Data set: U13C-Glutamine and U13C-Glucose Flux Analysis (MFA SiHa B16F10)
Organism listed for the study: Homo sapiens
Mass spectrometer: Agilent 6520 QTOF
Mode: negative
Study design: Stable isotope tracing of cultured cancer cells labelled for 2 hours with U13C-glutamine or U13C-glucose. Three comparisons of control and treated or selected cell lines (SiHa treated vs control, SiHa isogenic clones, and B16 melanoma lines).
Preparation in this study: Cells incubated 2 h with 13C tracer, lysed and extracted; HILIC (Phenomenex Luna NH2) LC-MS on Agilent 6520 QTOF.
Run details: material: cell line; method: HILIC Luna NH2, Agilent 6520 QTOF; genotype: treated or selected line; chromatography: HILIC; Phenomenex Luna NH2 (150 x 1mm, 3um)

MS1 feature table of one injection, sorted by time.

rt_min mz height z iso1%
27.04 564.335 1.0e3 - -
27.04 505.278 1.0e3 - -
27.06 288.908 1.3e3 - -
27.06 591.339 1.2e3 - -
27.06 608.362 1.2e3 - -
27.06 402.199 1.1e3 - -
27.06 717.377 1.1e3 - -
27.06 592.331 1.1e3 - -
27.06 193.057 1.1e3 - -
27.06 649.367 1.0e3 - -
27.06 601.320 1.0e3 - -
27.06 644.351 9.9e2 - -
27.06 713.383 9.9e2 1 72
27.06 619.351 9.6e2 - -
27.06 743.397 9.5e2 - -
27.07 268.156 1.9e3 - -
27.07 609.350 1.5e3 - -
27.07 593.345 1.2e3 - -
27.07 393.151 1.0e3 - -
27.07 260.921 9.7e2 - -
27.09 625.358 1.1e3 - -
27.09 637.351 1.0e3 - -
27.09 487.289 9.6e2 - -
27.11 253.021 2.7e3 - -
27.11 701.383 1.3e3 1 66
27.11 413.833 1.2e3 - -
27.11 491.298 1.2e3 - -
27.11 435.275 1.1e3 - -
27.11 476.297 1.1e3 - -
27.11 450.291 1.1e3 - -
27.11 657.348 1.1e3 - -
27.11 633.365 1.0e3 - -
27.11 675.362 1.0e3 - -
27.12 432.264 2.2e3 - -
27.12 293.177 2.2e3 - -
27.12 643.365 1.9e3 - -
27.12 347.213 1.3e3 - -
27.12 631.345 9.4e2 - -
27.12 667.377 9.3e2 - -
27.14 475.303 2.4e3 - -
27.14 330.995 2.1e3 - -
27.14 617.351 1.7e3 1 50
27.14 581.357 1.4e3 - -
27.14 700.380 1.2e3 - -
27.14 483.303 1.2e3 - -
27.14 494.298 1.0e3 - -
27.14 511.299 9.9e2 - -
27.16 607.381 2.3e3 - -
27.16 699.388 2.1e3 1 57
27.16 448.268 1.7e3 - -
27.16 489.292 1.6e3 - -
27.16 233.044 1.4e3 - -
27.16 261.129 1.3e3 - -
27.16 509.311 1.1e3 - -
27.16 669.369 1.1e3 - -
27.16 683.367 1.1e3 - -
27.16 783.428 1.0e3 - -
27.16 171.139 1.0e3 - -
27.16 741.396 9.8e2 - -
27.17 449.289 3.3e3 1 38
27.17 272.884 1.8e3 - -
27.17 195.907 1.4e3 - -
27.17 465.285 1.3e3 - -
27.17 423.273 1.3e3 - -
27.17 409.196 1.0e3 - -
27.17 641.342 1.0e3 - -
27.19 416.269 3.3e3 - -
27.19 361.191 1.5e3 - -
27.19 414.861 1.5e3 - -
27.19 659.359 1.3e3 1 58
27.19 517.306 9.6e2 - -
27.21 461.290 2.5e3 - -
27.21 435.280 1.9e3 - -
27.21 404.232 1.8e3 - -
27.21 199.171 1.5e3 - -
27.21 176.897 1.3e3 - -
27.21 176.927 1.2e3 - -
27.21 597.350 1.1e3 - -
27.21 671.361 9.9e2 - -
27.21 487.282 9.8e2 - -
27.21 393.155 9.7e2 - -
27.21 633.356 9.6e2 - -
27.22 315.254 2.5e3 - -
27.22 291.064 2.3e3 - -
27.22 427.002 1.7e3 - -
27.22 673.370 1.4e3 1 67
27.22 345.011 1.3e3 - -
27.22 313.240 1.2e3 - -
27.22 667.367 1.1e3 - -
27.22 377.189 1.0e3 - -
27.22 703.377 9.6e2 - -
27.24 236.179 3.2e3 - -
27.24 418.250 1.3e3 - -
27.24 623.365 1.1e3 - -
27.24 791.411 9.4e2 - -
27.26 645.355 1.6e3 - -
27.26 408.992 1.6e3 - -
27.26 445.289 1.4e3 - -
27.26 609.357 1.4e3 - -
27.26 644.367 1.1e3 - -
27.26 755.434 9.4e2 - -
27.27 349.024 2.1e3 - -
27.27 473.289 2.0e3 - -
27.27 519.331 1.5e3 - -
27.27 463.277 1.4e3 - -
27.27 380.976 1.2e3 - -
27.27 327.029 1.2e3 - -
27.27 444.972 1.1e3 - -
27.29 459.307 2.8e3 - -
27.29 349.071 1.9e3 - -
27.29 196.904 1.9e3 - -
27.29 304.170 1.5e3 - -
27.29 591.334 1.4e3 - -
27.29 450.288 1.3e3 - -
27.29 417.269 1.1e3 - -
27.31 174.059 3.2e3 - -
27.31 325.033 2.2e3 - -
27.31 390.252 2.1e3 - -
27.31 349.075 2.0e3 - -
27.31 193.056 1.6e3 - -
27.31 737.375 1.0e3 - -
27.31 168.965 9.9e2 - -
27.31 368.981 9.6e2 - -
27.32 94.040 1.8e3 - -
27.32 494.970 1.4e3 - -
27.32 440.114 1.2e3 - -
27.32 288.912 1.2e3 - -
27.32 334.145 1.2e3 - -
27.32 644.359 1.0e3 - -
27.32 439.284 1.0e3 - -
27.34 535.312 1.2e3 - -
27.34 515.167 1.0e3 - -
27.34 793.407 9.5e2 - -
27.36 196.906 2.4e3 - -
27.36 138.936 1.6e3 - -
27.36 196.995 1.4e3 - -
27.36 195.028 1.3e3 - -
27.36 347.207 1.3e3 - -
27.36 514.673 1.0e3 - -
27.37 477.288 1.2e3 - -
27.39 272.884 1.9e3 - -
27.39 430.973 1.7e3 - -
27.39 261.129 1.6e3 - -
27.39 489.290 1.4e3 - -
27.39 350.107 1.1e3 - -
27.39 239.062 1.1e3 - -
27.41 466.152 1.8e3 - -
27.41 270.882 1.4e3 - -
27.41 295.160 1.3e3 - -
27.41 493.315 1.3e3 - -
27.41 363.206 1.0e3 - -
27.42 447.275 3.1e3 - -
27.42 346.121 2.3e3 - -
27.42 241.218 2.0e3 - -
27.42 279.163 1.9e3 - -
27.42 297.153 1.7e3 1 32
27.42 476.306 1.1e3 - -
27.44 228.206 1.8e3 - -
27.44 192.070 1.8e3 - -
27.44 434.292 1.5e3 - -
27.44 519.325 1.1e3 - -
27.46 517.091 2.8e3 - -
27.46 423.046 9.8e2 - -
27.47 208.071 2.0e3 - -
27.47 325.027 1.9e3 - -
27.47 217.101 1.2e3 - -
27.47 256.237 9.9e2 - -
27.51 281.247 1.2e3 - -
27.51 259.921 1.0e3 - -
27.51 307.078 9.6e2 - -
27.52 150.935 1.3e3 - -
27.54 233.047 1.6e3 - -
27.54 318.149 1.5e3 - -
27.54 195.031 1.3e3 - -
27.54 347.212 1.2e3 - -
27.54 235.923 9.5e2 - -
27.56 414.872 1.4e3 - -
27.57 193.054 1.4e3 - -
27.57 195.034 1.3e3 - -
27.59 361.189 1.4e3 - -
27.59 132.937 1.0e3 - -
27.61 418.246 1.2e3 - -
27.62 691.975 2.1e3 - -
27.62 521.109 2.1e3 - -
27.62 1030.014 2.0e3 - -
27.62 997.013 1.2e3 - -
27.64 489.297 1.1e3 - -
27.66 304.167 1.4e3 - -
27.66 176.895 1.2e3 - -
27.66 202.053 1.1e3 - -
27.66 735.377 9.5e2 - -
27.67 475.301 1.9e3 - -
27.69 520.112 1.6e3 - -
27.69 417.262 9.6e2 - -
27.71 519.326 1.1e3 - -
27.72 146.028 2.1e3 - -
27.72 192.905 1.2e3 - -
27.72 284.268 1.1e3 - -
27.72 546.114 1.1e3 - -
27.74 177.040 1.9e3 - -
27.74 380.974 9.3e2 - -
27.76 603.065 1.5e3 - -
27.76 581.362 1.1e3 - -
27.79 445.289 9.6e2 - -
27.81 427.139 2.5e3 1 37
27.81 311.113 1.8e3 - -
27.81 176.928 1.2e3 - -
27.81 601.230 1.2e3 - -
27.82 468.160 2.1e3 - -
27.82 195.906 1.1e3 - -
27.82 254.905 1.0e3 - -
27.82 306.144 9.4e2 - -
27.84 545.100 2.3e3 - -
27.84 419.086 1.0e3 - -
27.84 287.909 9.7e2 - -
27.86 325.022 1.5e3 - -
27.86 569.098 9.7e2 - -
27.86 418.249 9.6e2 - -
27.87 257.923 1.1e3 - -
27.87 552.819 9.4e2 - -
27.92 272.886 1.6e3 - -
27.92 489.289 1.1e3 - -
27.94 318.149 1.4e3 - -
27.94 265.005 1.1e3 - -
27.96 264.008 1.5e3 - -
27.99 415.873 1.0e3 - -
28.01 390.247 1.1e3 - -
28.02 433.139 1.2e3 - -
28.02 277.122 9.8e2 - -
28.04 409.241 2.4e3 - -
28.06 261.129 1.1e3 - -
28.06 168.964 1.0e3 - -
28.06 236.177 9.9e2 - -
28.06 516.151 9.5e2 - -
28.07 330.989 1.1e3 - -
28.09 318.889 1.2e3 - -
28.12 364.889 2.0e3 - -
28.12 257.925 1.4e3 - -
28.12 205.160 1.2e3 - -
28.12 356.996 1.1e3 - -
28.16 788.543 2.6e3 - -
28.16 481.172 2.0e3 - -
28.17 233.047 1.5e3 - -
28.17 366.887 1.3e3 - -
28.19 398.863 2.6e3 - -
28.19 515.152 2.3e3 1 46
28.19 247.045 1.6e3 - -
28.19 393.289 1.4e3 - -
28.19 536.808 1.1e3 - -
28.21 195.034 1.9e3 - -
28.21 261.125 1.0e3 - -
28.21 155.061 1.0e3 - -
28.22 517.112 1.7e3 - -
28.24 794.565 1.1e3 - -
28.26 660.200 1.7e3 - -
28.26 268.152 1.1e3 - -
28.26 844.597 1.0e3 - -
28.27 458.829 1.0e3 - -
28.29 440.874 1.3e3 - -
28.31 395.868 2.8e3 - -
28.31 842.590 2.2e3 1 59
28.31 469.210 1.1e3 - -
28.32 361.192 1.1e3 - -
28.34 404.234 1.1e3 - -
28.36 817.578 2.1e3 - -
28.37 539.143 1.4e3 - -
28.37 552.816 1.4e3 - -
28.37 361.187 1.3e3 - -
28.37 196.902 1.2e3 - -
28.37 461.288 1.1e3 - -
28.37 143.107 9.8e2 - -
28.39 432.262 1.5e3 - -
28.39 330.993 1.1e3 - -
28.39 447.265 1.0e3 - -
28.42 233.049 1.4e3 - -
28.42 325.026 1.4e3 - -
28.42 196.994 9.7e2 - -
28.44 194.922 2.5e3 - -
28.44 457.831 1.2e3 - -
28.44 325.030 1.1e3 - -
28.44 533.810 9.8e2 - -
28.44 541.161 9.4e2 - -
28.46 288.909 3.1e3 - -
28.46 473.845 2.4e3 - -
28.46 440.869 1.5e3 - -
28.46 469.212 1.1e3 - -
28.47 818.582 1.4e3 - -
28.49 436.969 2.1e3 - -
28.49 354.855 1.2e3 - -
28.49 176.928 1.1e3 - -
28.49 377.188 9.7e2 - -
28.52 411.241 1.1e3 - -
28.52 265.008 1.1e3 - -
28.56 789.546 1.3e3 - -
28.56 293.176 1.1e3 - -
28.57 553.194 1.6e3 - -
28.57 447.267 1.3e3 - -
28.57 287.909 1.1e3 - -
28.57 192.904 1.0e3 - -
28.57 257.927 9.5e2 - -
28.59 554.193 1.1e3 - -
28.59 475.296 1.1e3 - -
28.59 268.154 1.1e3 - -
28.62 476.840 2.5e3 - -
28.62 150.935 1.4e3 - -
28.64 318.887 1.2e3 - -
28.66 414.872 2.7e3 - -
28.66 518.847 1.2e3 - -
28.66 137.936 1.2e3 - -
28.67 475.842 2.9e3 - -
28.69 249.032 1.2e3 - -
28.69 196.994 1.2e3 - -
28.71 535.808 1.6e3 - -
28.72 333.268 2.5e3 - -
28.72 177.039 1.8e3 - -
28.72 264.006 1.7e3 - -
28.72 196.902 1.2e3 - -
28.72 407.264 1.2e3 - -
28.72 440.873 1.1e3 - -
28.72 459.300 1.1e3 - -
28.74 367.243 3.0e3 1 33
28.74 431.224 9.5e2 - -
28.76 659.199 2.8e3 - -
28.76 465.145 1.6e3 - -
28.76 195.030 1.4e3 - -
28.76 334.144 1.1e3 - -
28.77 261.127 1.0e3 - -
28.77 434.971 1.0e3 - -
28.77 469.238 9.9e2 - -
28.77 415.874 9.7e2 - -
28.77 372.865 9.6e2 - -
28.79 369.241 1.5e3 - -
28.79 313.255 9.5e2 - -
28.82 289.059 2.2e3 - -
28.82 536.806 1.3e3 - -
28.82 883.531 1.1e3 - -
28.82 313.250 9.7e2 - -
28.84 719.204 1.1e3 - -
28.86 270.885 1.4e3 - -
28.86 120.037 1.3e3 - -
28.87 397.864 3.2e3 - -
28.87 752.559 1.8e3 - -
28.87 794.569 1.8e3 - -
28.91 257.925 1.2e3 - -
28.92 366.886 1.1e3 - -
28.96 361.190 1.0e3 - -
28.97 285.047 1.7e3 - -
29.01 517.092 1.6e3 - -
29.01 753.565 1.3e3 - -
29.01 287.912 1.2e3 - -
29.01 330.988 1.0e3 - -
29.02 494.960 1.0e3 - -
29.02 661.200 9.7e2 - -
29.02 358.879 9.4e2 - -
29.02 475.294 9.3e2 - -
29.04 456.831 2.9e3 1 43
29.04 514.946 1.0e3 - -
29.07 194.929 2.6e3 - -
29.07 430.971 9.5e2 - -
29.14 177.040 1.9e3 - -
29.16 465.145 1.6e3 - -
29.16 150.935 1.3e3 - -
29.16 297.151 9.4e2 - -
29.17 210.928 3.3e3 - -
29.17 830.595 1.1e3 - -
29.17 432.259 1.0e3 - -
29.19 835.535 1.8e3 1 77
29.19 768.553 1.5e3 - -
29.19 134.973 1.2e3 - -
29.19 838.548 1.2e3 - -
29.19 795.571 1.1e3 - -
29.19 393.288 9.3e2 - -
29.21 289.057 2.4e3 - -
29.21 275.107 2.1e3 - -
29.21 195.032 1.3e3 - -
29.21 673.253 1.2e3 1 51
29.21 440.114 1.2e3 - -
29.21 176.929 1.1e3 - -
29.21 132.936 1.0e3 - -
29.22 821.594 1.1e3 - -
29.22 760.512 9.3e2 - -
29.24 253.020 2.0e3 - -
29.26 173.076 1.2e3 - -
29.27 285.048 1.7e3 1 33
29.27 211.080 1.6e3 - -
29.29 861.550 1.3e3 - -
29.29 834.530 1.1e3 - -
29.29 432.263 1.1e3 - -
29.29 279.162 1.1e3 - -
29.29 171.138 1.0e3 - -
29.29 141.016 1.0e3 - -
29.31 330.290 2.0e3 - -
29.31 209.068 1.2e3 - -
29.31 196.905 1.1e3 - -
29.32 249.027 1.4e3 - -
29.34 192.071 1.4e3 - -
29.34 778.572 1.2e3 1 64
29.34 673.249 9.9e2 - -
29.37 361.187 9.8e2 - -
29.39 214.915 1.2e3 - -
